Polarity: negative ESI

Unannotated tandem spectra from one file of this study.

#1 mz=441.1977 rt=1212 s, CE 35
# peak_mz  abundance
333.0401  3
381.1704  17
382.1740  3
411.1835  100
412.1873  19

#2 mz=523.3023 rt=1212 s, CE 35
# peak_mz  abundance
175.0389  13
187.0223  56
193.0514  21
329.2405  19
347.0510  100
347.1446  16
347.1813  16
347.2169  58
347.2538  22
348.0542  18
405.2636  17
415.0013  14
431.1884  25
444.2546  15
466.2491  56
478.0928  13
505.2893  71
506.2915  17

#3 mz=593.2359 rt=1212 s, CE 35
# peak_mz  abundance
187.0058  9
259.1806  3
291.1702  4
383.0431  19
417.2026  9
524.2582  3
525.2695  100
526.2735  22
546.2383  4
547.2492  8
548.2531  3
548.3312  25
549.3379  10
575.2236  4

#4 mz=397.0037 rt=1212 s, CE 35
# peak_mz  abundance
186.9749  100

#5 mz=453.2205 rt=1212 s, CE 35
# peak_mz  abundance
175.0429  18
232.1704  4
233.1783  55
234.1818  7
276.1643  7
277.1722  100
278.1759  12
391.2142  11
435.2079  63
436.2115  10

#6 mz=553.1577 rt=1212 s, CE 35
# peak_mz  abundance
318.0200  5
433.2076  100
434.2111  16
455.1895  56
456.1930  9
484.2629  14
485.2698  4
486.1189  10

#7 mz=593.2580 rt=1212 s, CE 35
# peak_mz  abundance
525.2695  100
526.2728  22
547.2518  14
548.2554  4
549.3429  23
550.3469  5

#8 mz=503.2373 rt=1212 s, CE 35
# peak_mz  abundance
157.0258  4
175.0382  5
283.1577  4
327.1877  75
327.2452  9
328.1914  12
369.2021  13
381.2032  18
382.2066  4
405.2052  5
423.2175  10
427.2128  9
441.2298  3
443.2090  37
444.2126  8
485.2232  100
486.2267  24

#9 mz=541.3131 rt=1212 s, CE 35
# peak_mz  abundance
187.0214  13
193.0502  8
331.1498  17
335.2510  16
365.2276  9
423.2749  8
449.2922  16
474.2156  9
481.2852  60
482.2887  13
493.2862  13
495.1973  6
505.1476  7
511.2982  74
512.3017  17
522.2866  6
523.2995  100
524.3028  24

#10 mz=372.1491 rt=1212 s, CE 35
# peak_mz  abundance
292.1607  100
293.0088  4

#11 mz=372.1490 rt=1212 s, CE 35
# peak_mz  abundance
292.1475  100
293.1037  6

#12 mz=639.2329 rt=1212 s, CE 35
# peak_mz  abundance
245.9465  22
462.1703  17
462.2853  21
464.3009  100
541.2644  64
542.2680  14
550.1864  19
572.2529  25
575.1580  37
576.1598  11
593.1708  11
594.1766  44
595.1833  25
596.1918  25
612.1859  9
621.1631  12
621.3287  8
622.3224  12

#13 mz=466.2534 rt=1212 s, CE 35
# peak_mz  abundance
175.0425  100
176.0460  4
187.0259  37
188.0293  5
193.0548  8
290.2048  62
291.0473  17
291.1164  6
291.1518  28
291.1884  9
291.2086  12
386.9957  15
398.0452  9
399.0386  5
399.2053  10
431.2336  13
448.2406  50
449.2476  4

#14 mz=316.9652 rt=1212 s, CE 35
# peak_mz  abundance
180.9120  4
187.0066  100
188.0101  5
237.0077  11
270.9591  14

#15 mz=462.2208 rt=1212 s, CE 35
# peak_mz  abundance
175.0380  6
175.0426  46
187.0260  6
285.2355  11
286.1685  18
286.1731  100
286.2386  3
287.1209  3
287.1766  15
287.2148  6
383.0465  6
383.0770  5
394.1323  11
417.0005  4
443.2709  7
444.2109  4

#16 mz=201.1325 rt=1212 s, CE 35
# peak_mz  abundance
139.1258  100
140.1294  6
183.1200  29
201.1322  4

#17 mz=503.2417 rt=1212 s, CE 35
# peak_mz  abundance
175.0435  4
327.1930  63
327.2505  5
328.1966  11
369.2072  11
379.2847  4
380.2880  8
381.2084  16
423.2225  8
427.2179  8
443.2142  32
444.2177  6
456.3351  6
457.3384  9
458.3417  100
459.3449  20
485.2283  90
486.2320  16

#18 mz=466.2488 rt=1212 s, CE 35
# peak_mz  abundance
157.0255  6
175.0377  98
176.0412  5
187.0211  18
193.0498  4
275.1750  7
289.1678  5
290.1706  4
290.2000  100
291.1470  7
291.1840  4
291.2035  15
386.9912  7
399.1969  3
431.2291  8
448.2358  62
449.2410  9

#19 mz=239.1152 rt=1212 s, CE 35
# peak_mz  abundance
96.9690  4
151.1268  3
177.1086  100
178.1121  12
195.1209  17
195.1573  4
221.1026  100
222.1063  10
239.1150  36

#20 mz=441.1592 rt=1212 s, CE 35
# peak_mz  abundance
333.0112  5
381.1374  17
382.1406  3
411.1480  100
412.1508  18

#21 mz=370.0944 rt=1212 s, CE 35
# peak_mz  abundance
289.1535  4
290.1294  100
291.1329  13

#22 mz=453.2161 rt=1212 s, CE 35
# peak_mz  abundance
175.0379  17
232.1654  6
233.1733  61
234.1769  7
276.1594  10
277.0253  5
277.1672  100
278.1709  12
373.1083  3
391.2093  12
435.2030  60
436.2066  10

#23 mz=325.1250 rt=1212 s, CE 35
# peak_mz  abundance
134.9860  4
178.9801  13
243.1445  3
281.1303  100
282.1342  9

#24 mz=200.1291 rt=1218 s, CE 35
# peak_mz  abundance
158.0611  100

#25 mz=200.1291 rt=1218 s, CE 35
# peak_mz  abundance
158.0906  100

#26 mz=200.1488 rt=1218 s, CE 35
# peak_mz  abundance
158.0756  100
159.0011  6

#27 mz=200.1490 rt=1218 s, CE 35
# peak_mz  abundance
158.1050  100

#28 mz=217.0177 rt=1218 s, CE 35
# peak_mz  abundance
79.9590  100
96.9583  32
135.0423  28
136.0457  23
137.0216  24
138.0613  11
138.0700  10
154.1284  15
172.0905  8
173.0568  22
173.0933  9
174.0625  10
189.0511  10
189.0623  6
202.0221  13
202.0342  7
202.0585  38
202.0707  21

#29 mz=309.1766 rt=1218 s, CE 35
# peak_mz  abundance
124.0200  4
127.0648  15
145.0770  100
146.0802  4
191.0944  12
228.9991  5
229.1098  19
229.1214  11
247.1255  6
247.1571  4
247.1948  4
265.1707  9
265.2069  6
266.1456  7
291.1183  5
291.1654  19
291.1895  8
291.2260  6

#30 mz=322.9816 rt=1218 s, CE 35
# peak_mz  abundance
187.0066  40
226.9991  20
228.9948  100
229.9982  6
243.0661  4
254.9943  5
